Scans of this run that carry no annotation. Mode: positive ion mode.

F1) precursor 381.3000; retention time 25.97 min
Ion m/z   Abund
-------------------
363.4160  1.00
325.1805  0.58
321.3875  0.17
269.1683  0.12
335.3637  0.06
336.3903  0.05
339.3484  0.04
253.2188  0.04
123.1018  0.04
307.3311  0.03
267.3197  0.03
279.3135  0.03
283.2804  0.03
323.2929  0.03
195.2219  0.03
207.2151  0.02
306.2188  0.02
251.2702  0.02
303.3335  0.02
237.2312  0.02
297.2200  0.02
281.3313  0.02

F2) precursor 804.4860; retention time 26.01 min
Ion m/z   Abund
-------------------
619.6050  1.00
773.6073  0.40
786.6248  0.26
605.5938  0.21
745.5038  0.17
654.4213  0.16
757.5142  0.08
686.4938  0.06
717.5388  0.06
787.6062  0.05
760.7708  0.05
785.8318  0.04
184.2124  0.04
736.5718  0.04
754.7715  0.04
772.6361  0.04
744.4504  0.04
715.4324  0.04
747.5756  0.03
520.0802  0.03
769.5032  0.03
663.6046  0.03
746.6012  0.03
759.7949  0.03
662.8011  0.03
620.4490  0.03
741.5776  0.03
782.7498  0.03
762.7062  0.03
768.7081  0.03

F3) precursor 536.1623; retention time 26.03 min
Ion m/z   Abund
-------------------
299.0605  1.00
281.0500  0.70
149.0442  0.54
415.0349  0.43
344.9749  0.22
359.0272  0.15
167.0546  0.11
221.0832  0.10
223.0625  0.09
341.0163  0.09
239.0939  0.06
326.9646  0.05
225.0418  0.04
147.0648  0.03
476.8666  0.03
503.1028  0.03
355.0677  0.03

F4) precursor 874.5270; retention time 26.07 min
Ion m/z   Abund
-------------------
856.6320  1.00
689.6805  0.92
838.6494  0.61
787.7360  0.23
842.6199  0.18
857.6041  0.17
756.3920  0.16
575.5790  0.14
601.4777  0.12
754.6067  0.10
671.7529  0.10
184.0623  0.10
824.9060  0.09
789.8069  0.09
773.4486  0.09
734.5541  0.08
702.6428  0.08
831.6506  0.07
844.1510  0.07
829.6509  0.07
590.3126  0.07
576.3599  0.07
733.6935  0.06
771.5900  0.06
815.6827  0.06
820.5680  0.06
651.7220  0.06
757.7166  0.06
787.0723  0.06
748.7651  0.05
437.2528  0.05
758.8345  0.05
810.5837  0.05
761.6880  0.05
824.1125  0.05
728.6042  0.05

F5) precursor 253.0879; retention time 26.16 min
Ion m/z   Abund
-------------------
235.1635  1.00
211.0584  0.69
195.0446  0.67
217.1766  0.19
207.2595  0.16
192.9992  0.15
197.1403  0.07
169.0813  0.05
141.1179  0.04
123.1210  0.04
95.1287   0.03
183.2237  0.03
189.2401  0.03
137.1541  0.02
125.1246  0.02
127.0534  0.02
161.1376  0.02
236.2519  0.02

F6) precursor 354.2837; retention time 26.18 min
Ion m/z   Abund
-------------------
103.0984  1.00
175.0360  0.75
337.2518  0.31
336.4023  0.12
267.0355  0.06
309.2256  0.03

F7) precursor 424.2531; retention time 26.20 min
Ion m/z   Abund
-------------------
310.9208  1.00
101.0586  0.49
309.9264  0.46
232.1339  0.45
143.9336  0.42
100.1106  0.41
241.2689  0.40
341.3097  0.40
317.9512  0.39
127.9650  0.38
233.2442  0.37
237.8688  0.34
328.2347  0.33

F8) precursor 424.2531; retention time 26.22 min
Ion m/z   Abund
-------------------
406.2776  1.00
379.3690  0.38
407.3227  0.36
361.2961  0.10
339.0569  0.09
123.1595  0.09
230.2235  0.07
381.3735  0.07
368.3801  0.06
366.3476  0.06
364.1859  0.05
378.7328  0.04
97.1325   0.04
294.3116  0.04
301.1759  0.04
324.7420  0.04
303.2501  0.04
367.2526  0.04
389.4624  0.03
380.0170  0.03
351.2451  0.03
179.1752  0.03
383.2175  0.03
109.1099  0.03
350.0388  0.03
391.4388  0.03
409.0884  0.03
322.2489  0.02
307.1767  0.02
251.2680  0.02
325.3540  0.02
305.3462  0.02
271.2223  0.02
235.2622  0.02
188.2051  0.02
121.0473  0.02

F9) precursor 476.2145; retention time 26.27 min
Ion m/z   Abund
-------------------
459.2602  1.00
458.3456  0.87
413.1888  0.48
431.2388  0.46
416.4158  0.28
341.1251  0.22
395.1644  0.18
420.3537  0.18
441.3658  0.17
418.4119  0.17
371.0771  0.13
298.8249  0.12
399.8805  0.12
346.2115  0.11
402.2102  0.10
457.4751  0.09
301.2889  0.09
326.3778  0.09
403.1439  0.09
467.5347  0.08
397.2496  0.08
111.0056  0.07
156.9840  0.07
121.0947  0.06
307.3137  0.06
243.2731  0.06
183.0877  0.06
308.2443  0.06
415.6995  0.06
272.1649  0.06
264.2920  0.05
171.0835  0.05
340.2938  0.05
169.0921  0.05
237.0733  0.05
442.4129  0.05

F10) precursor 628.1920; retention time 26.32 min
Ion m/z   Abund
-------------------
371.0756  1.00
593.1047  0.44
445.1945  0.42
223.0163  0.39
355.0587  0.32
341.3023  0.31
610.6178  0.18
611.3972  0.16
609.8326  0.11
342.3654  0.09
207.0496  0.08
389.0388  0.07
565.6261  0.05
297.1378  0.04
505.4634  0.03
203.1513  0.03
429.1847  0.03
564.7543  0.03
523.3378  0.03
582.5184  0.03
568.3753  0.03
269.2641  0.02
570.5991  0.02
591.3073  0.02
519.3401  0.02
439.4222  0.02
392.3660  0.02
281.0990  0.02
495.5346  0.02
469.4733  0.02

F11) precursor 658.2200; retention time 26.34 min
Ion m/z   Abund
-------------------
373.1028  1.00
371.1073  0.57
447.1247  0.49
372.1116  0.40
357.0725  0.38
595.0938  0.33
223.0364  0.26
355.0878  0.24
356.0771  0.17
446.1436  0.14
225.0245  0.14
445.1301  0.12
224.0609  0.10
207.0040  0.08
431.1204  0.07
208.9891  0.05
579.0125  0.03
281.0367  0.03
389.1091  0.03
207.9749  0.02
391.0597  0.02
297.0895  0.02
447.7694  0.02

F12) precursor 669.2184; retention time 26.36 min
Ion m/z   Abund
-------------------
571.6385  1.00
651.5186  0.57
613.4175  0.53
650.5916  0.33
484.5207  0.28
605.5760  0.27
611.4734  0.22
606.4012  0.21
520.2548  0.21
633.5457  0.20
609.3268  0.19
610.6068  0.19
545.5435  0.18
652.6041  0.16
623.9984  0.14
195.0477  0.12
223.0895  0.11
265.1922  0.11
608.6418  0.10
634.2141  0.10
557.3015  0.10
507.6557  0.09
639.4200  0.09
505.5785  0.09
597.4092  0.08
559.3676  0.08
482.5340  0.08
523.6539  0.08
607.1946  0.08
487.9703  0.07
635.6840  0.07
485.4183  0.07
442.4005  0.07
593.6234  0.07
596.5490  0.07
495.6002  0.07

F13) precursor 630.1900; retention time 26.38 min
Ion m/z   Abund
-------------------
373.0893  1.00
595.0991  0.74
371.0550  0.58
447.1316  0.53
223.0490  0.31
372.0809  0.31
612.6974  0.29
357.0802  0.26
225.0957  0.24
355.1132  0.21
613.4819  0.16
445.1837  0.15
611.8618  0.12
224.1456  0.11
446.1510  0.10
567.0496  0.08
389.1720  0.08
206.9620  0.07
585.3967  0.05
209.0690  0.05
570.5017  0.05
431.1501  0.05
356.1179  0.05
391.2280  0.05
240.9781  0.05
342.2920  0.04
532.4615  0.04
569.3100  0.04
341.2962  0.03
440.1685  0.03
297.2628  0.03
373.8381  0.03
531.4640  0.03
392.3748  0.03
267.2140  0.03
571.4152  0.03

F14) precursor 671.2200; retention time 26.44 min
Ion m/z   Abund
-------------------
573.6203  1.00
653.5235  0.90
551.6064  0.40
652.5773  0.37
572.5276  0.30
611.4226  0.21
597.4490  0.19
506.1141  0.16
625.4759  0.15
636.3124  0.14
325.1295  0.14
654.5243  0.14
628.5309  0.13
536.9893  0.13
521.0479  0.13
583.4870  0.12
347.1808  0.12
483.3398  0.11
489.2836  0.11
595.7762  0.11
656.2502  0.11
382.4443  0.11
281.0357  0.10
637.3800  0.10
364.3156  0.10
293.1883  0.09
595.1655  0.09
613.1395  0.09
554.6012  0.09
530.5311  0.09
338.1644  0.08
375.1415  0.07
523.5268  0.07
194.9323  0.07
445.1873  0.07
385.2046  0.07

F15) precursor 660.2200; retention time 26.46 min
Ion m/z   Abund
-------------------
373.0915  1.00
375.0892  0.69
597.1705  0.44
374.0792  0.44
357.0526  0.43
449.1119  0.40
447.1213  0.34
359.0427  0.28
372.0847  0.28
225.0131  0.23
358.0422  0.21
448.1416  0.20
371.0549  0.17
222.9915  0.16
356.1005  0.10
208.9699  0.10
223.9963  0.10
596.3607  0.08
355.0790  0.08
226.0089  0.07
206.9731  0.06
299.1200  0.05
431.1217  0.05
446.1490  0.05
227.0042  0.05
433.1503  0.05
642.5761  0.04
207.9800  0.04
581.1277  0.03
283.0611  0.03
445.1184  0.03
297.2108  0.02
300.0058  0.02
449.7703  0.02
641.5903  0.02
298.1675  0.02

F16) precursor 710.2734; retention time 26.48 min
Ion m/z   Abund
-------------------
692.3879  1.00
593.0768  0.76
665.5078  0.68
525.3098  0.65
355.1050  0.62
647.2772  0.61
445.0822  0.56
537.1750  0.56
599.1263  0.47
693.1527  0.43
371.1150  0.39
650.5411  0.39
222.9995  0.36
611.4779  0.34
326.1046  0.30
657.4519  0.29
667.4286  0.28
652.4991  0.28
623.2934  0.26
577.6239  0.26
503.2866  0.25
693.7654  0.23
664.4440  0.22
389.2279  0.20
281.0229  0.19
505.2444  0.19
589.5896  0.16
613.4412  0.16
675.3555  0.15
231.1692  0.15
666.3860  0.15
591.9248  0.15
615.0856  0.15
612.6451  0.15
587.5986  0.14
649.2682  0.14

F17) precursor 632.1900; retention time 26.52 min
Ion m/z   Abund
-------------------
373.1007  1.00
597.1197  0.76
375.0888  0.62
374.0987  0.40
449.1389  0.36
225.0189  0.35
614.4514  0.32
357.1506  0.28
615.0924  0.25
223.0866  0.23
372.1178  0.22
447.2775  0.20
371.0646  0.17
448.2845  0.16
224.1129  0.15
613.5225  0.14
358.0480  0.14
359.1822  0.13
392.3814  0.12
226.0336  0.09
209.0074  0.08
534.4128  0.07
446.2363  0.06
355.1059  0.06
207.1793  0.06
227.0860  0.05
356.2593  0.05
569.4026  0.04
581.3051  0.03
284.0879  0.03
433.2093  0.03
533.4708  0.03
391.0630  0.03
595.7274  0.03
241.0114  0.03
571.5526  0.03

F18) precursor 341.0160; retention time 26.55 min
Ion m/z   Abund
-------------------
325.0036  1.00
323.3220  0.81
325.9968  0.51
281.2990  0.42
324.2616  0.33
95.0734   0.25
295.3464  0.23
137.1014  0.22
111.1273  0.18
109.0713  0.17
322.2897  0.16
81.1020   0.15
241.1184  0.11
211.2142  0.09
283.1788  0.09
209.0646  0.08
199.1922  0.08
296.3427  0.07
139.1357  0.07
137.8245  0.06
266.2954  0.06
253.2799  0.06
177.2178  0.06
185.0543  0.06
173.1727  0.06
237.2054  0.05
221.1493  0.05
275.3380  0.05
279.3481  0.04
215.1558  0.04
239.2616  0.04
229.2821  0.04
284.3139  0.04
305.2392  0.04
280.2888  0.04
195.2088  0.03

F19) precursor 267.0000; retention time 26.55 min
Ion m/z   Abund
-------------------
266.9978  1.00
250.9662  0.01
251.9721  0.01
192.9764  0.01

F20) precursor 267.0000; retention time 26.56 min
Ion m/z   Abund
-------------------
249.1974  1.00
231.1440  0.34
211.1026  0.24
169.1103  0.18
207.0972  0.17
123.0666  0.14
209.0295  0.10
225.2282  0.10
155.0143  0.09
248.1813  0.09
239.2972  0.08
189.0979  0.07
221.1348  0.07
191.1513  0.05
149.0806  0.05
193.0471  0.05
251.0281  0.05
152.0468  0.05
203.1840  0.04
197.1508  0.04
250.0666  0.04
125.1574  0.04
258.2099  0.04
179.2124  0.04
121.1333  0.04
240.0996  0.03
99.1115   0.03
133.1461  0.03
222.1472  0.02
139.0625  0.02
126.9762  0.02
147.1806  0.02
151.0930  0.02
163.0518  0.02
167.1151  0.02
135.1247  0.02

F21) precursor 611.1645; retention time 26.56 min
Ion m/z   Abund
-------------------
356.0687  1.00
355.0679  0.72
285.0081  0.31
221.0831  0.27
286.0088  0.21
149.0437  0.18
299.0610  0.15
281.0491  0.13
300.0614  0.13
239.0935  0.13
401.9834  0.11
222.0849  0.10
282.0499  0.10
416.0339  0.09
311.2936  0.08
184.0723  0.08
240.0938  0.07
400.9851  0.06
419.9932  0.05
418.9963  0.05
344.9757  0.05
167.0543  0.04
345.9781  0.03
257.0304  0.03
150.0439  0.03
415.0362  0.03
406.3444  0.03
534.4265  0.03
266.9961  0.03
312.2956  0.03
198.9785  0.03
466.8849  0.03
204.1078  0.02
97.0374   0.02
219.2340  0.02
203.9748  0.02

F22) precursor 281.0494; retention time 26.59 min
Ion m/z   Abund
-------------------
281.0501  1.00
265.0185  0.12
266.9974  0.02
221.1390  0.02
254.9613  0.01
179.0925  0.01
95.0848   0.01

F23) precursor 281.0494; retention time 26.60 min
Ion m/z   Abund
-------------------
263.2050  1.00
221.1483  0.87
245.2334  0.16
264.1339  0.16
235.2604  0.10
222.1190  0.08
219.2705  0.08
223.2182  0.06
179.2216  0.06
151.1371  0.06
239.1414  0.05
253.2643  0.04
123.1464  0.04
169.1014  0.04
211.2078  0.04
153.1788  0.03
119.1413  0.03
205.1692  0.02
155.1744  0.02
183.2292  0.02

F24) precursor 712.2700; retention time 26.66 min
Ion m/z   Abund
-------------------
614.5854  1.00
694.6132  0.88
601.2920  0.44
627.0130  0.40
693.6696  0.36
667.6045  0.34
613.5317  0.33
635.9747  0.29
684.5771  0.28
595.0557  0.28
527.6156  0.27
652.0338  0.26
583.4160  0.26
515.6182  0.23
597.6340  0.23
669.6605  0.23
654.7012  0.21
425.5045  0.20
275.3468  0.20
676.6426  0.20
695.5583  0.20
649.5033  0.20
467.5556  0.19
587.9424  0.19
625.3542  0.17
522.7701  0.17
668.2258  0.17
420.3836  0.17
602.7967  0.17
572.2975  0.16
382.2869  0.15
616.1622  0.15
377.6844  0.14
596.0633  0.14
355.2307  0.14
295.2751  0.14

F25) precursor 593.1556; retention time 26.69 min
Ion m/z   Abund
-------------------
355.1313  1.00
575.4373  0.66
574.5408  0.53
585.0293  0.40
533.4432  0.32
495.5303  0.27
195.0941  0.22
399.3683  0.19
535.4857  0.17
532.6453  0.16
548.4627  0.15
547.5192  0.15
557.5203  0.14
577.2360  0.14
576.4355  0.13
421.6766  0.13
341.3579  0.13
519.3539  0.13
459.1149  0.12
520.5048  0.12
385.3792  0.11
493.5097  0.10
505.2979  0.09
583.9208  0.09
549.5283  0.08
327.3073  0.07
253.1613  0.07
255.1372  0.07
232.1667  0.06
271.1538  0.06
546.6342  0.06
313.3141  0.06
171.0815  0.06
403.2563  0.06
279.2579  0.06
531.5808  0.06

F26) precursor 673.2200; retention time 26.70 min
Ion m/z   Abund
-------------------
655.7379  1.00
575.5755  0.62
578.1300  0.47
574.5941  0.40
638.6917  0.38
654.8500  0.33
656.5228  0.31
599.3397  0.30
628.5402  0.23
615.4036  0.23
637.7920  0.22
596.1832  0.20
567.7349  0.20
552.4391  0.20
479.3700  0.19
643.3196  0.18
349.1986  0.17
381.6519  0.17
640.5688  0.16
537.2570  0.16
435.1192  0.15
487.4090  0.15
197.1200  0.15
585.4892  0.15
613.3518  0.14
589.3715  0.14
386.4047  0.13
564.5471  0.13
593.4791  0.13
255.1428  0.12
526.2267  0.12
629.3863  0.12
375.0533  0.11
551.4356  0.11
586.5049  0.11
241.2356  0.11

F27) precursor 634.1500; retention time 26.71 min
Ion m/z   Abund
-------------------
634.1594  1.00
617.5285  0.06
615.6357  0.04
616.5646  0.04

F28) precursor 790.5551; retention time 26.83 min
Ion m/z   Abund
-------------------
605.5918  1.00
690.5063  0.14
772.5582  0.12
650.4490  0.11
183.9835  0.04

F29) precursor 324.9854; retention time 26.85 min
Ion m/z   Abund
-------------------
307.2347  1.00
289.2452  0.29
306.3445  0.20
267.1380  0.13
265.2243  0.11
191.1626  0.08
283.2472  0.07
279.2359  0.07
237.1203  0.06
263.2278  0.06
195.1654  0.06
281.2312  0.05
280.1782  0.05
293.2310  0.05
211.0639  0.05
251.1141  0.04
266.2507  0.04
209.1370  0.04
137.0750  0.04
165.1208  0.03
264.2092  0.03
261.0495  0.03
139.1417  0.03
308.1228  0.03
167.0112  0.03
185.1616  0.03
169.1571  0.03
223.1841  0.02
171.1832  0.02
249.2499  0.02
288.2406  0.02
292.0217  0.02
269.2635  0.02
282.2720  0.02
149.1862  0.02

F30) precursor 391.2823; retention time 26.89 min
Ion m/z   Abund
-------------------
279.1005  1.00
148.9678  0.90
261.0614  0.62
113.0603  0.50
233.0625  0.21
166.9695  0.20
85.0945   0.11
141.1264  0.11
373.2948  0.10
289.0794  0.09
251.0963  0.07
247.1232  0.04
307.2244  0.02
275.2247  0.02

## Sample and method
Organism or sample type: Mus musculus
Instrument: LTQ Orbitrap Velos
Sample: time: 1 days; method: lipidomics LC-MS/MS positive mode, LTQ Orbitrap Velos; material: lung
Project: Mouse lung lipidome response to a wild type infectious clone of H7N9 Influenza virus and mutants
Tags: omics, lipidomics, H7N9
